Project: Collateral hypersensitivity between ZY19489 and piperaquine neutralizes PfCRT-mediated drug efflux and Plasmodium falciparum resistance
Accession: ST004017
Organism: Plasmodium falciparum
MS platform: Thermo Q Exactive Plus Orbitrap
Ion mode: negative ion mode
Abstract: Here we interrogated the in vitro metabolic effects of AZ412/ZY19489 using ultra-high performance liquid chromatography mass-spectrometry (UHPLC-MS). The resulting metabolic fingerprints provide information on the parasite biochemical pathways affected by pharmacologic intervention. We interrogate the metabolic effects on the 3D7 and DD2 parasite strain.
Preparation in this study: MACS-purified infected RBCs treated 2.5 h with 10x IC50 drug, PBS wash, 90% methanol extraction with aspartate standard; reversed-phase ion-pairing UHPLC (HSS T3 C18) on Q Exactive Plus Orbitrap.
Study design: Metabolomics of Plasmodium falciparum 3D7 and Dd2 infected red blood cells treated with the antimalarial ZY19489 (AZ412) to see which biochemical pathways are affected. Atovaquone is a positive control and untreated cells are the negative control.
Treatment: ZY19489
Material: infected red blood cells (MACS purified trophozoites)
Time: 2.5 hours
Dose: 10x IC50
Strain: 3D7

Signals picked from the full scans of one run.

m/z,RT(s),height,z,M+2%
153.016,486,3.7e5,-,-
116.929,487,1.5e5,-,-
133.051,487,1.1e5,-,-
159.011,488,6.1e4,-,-
157.012,488,6.7e4,-,-
194.096,489,7.0e4,-,-
334.034,491,4.6e5,1,-
290.044,491,5.5e4,-,-
211.002,491,1.5e5,-,-
325.116,491,8.0e4,-,-
229.012,494,2.2e5,-,-
247.094,500,6.0e4,-,-
178.973,501,8.1e4,-,-
105.019,501,7.4e4,-,-
141.092,502,4.8e5,-,-
196.026,503,7.5e4,-,-
299.007,504,5.8e4,-,-
151.020,505,1.1e5,-,-
260.187,505,6.0e4,-,-
151.023,505,1.4e5,-,-
134.048,507,1.8e5,-,-
230.177,507,2.9e5,-,-
185.044,507,9.3e4,-,-
176.038,508,2.0e5,-,-
175.042,508,1.7e5,-,-
150.024,508,8.3e4,-,-
101.005,508,6.5e4,-,-
223.021,509,1.8e5,-,-
197.023,509,7.2e4,-,-
133.051,509,7.0e4,-,-
165.039,513,6.2e4,-,-
209.005,514,8.9e4,-,-
117.056,516,1.3e5,-,-
150.056,516,9.1e4,-,-
169.049,516,6.3e4,-,-
328.059,518,8.3e4,-,-
194.031,519,5.6e4,-,-
122.033,522,7.6e4,-,-
259.023,522,5.9e4,-,-
195.027,529,6.1e4,-,-
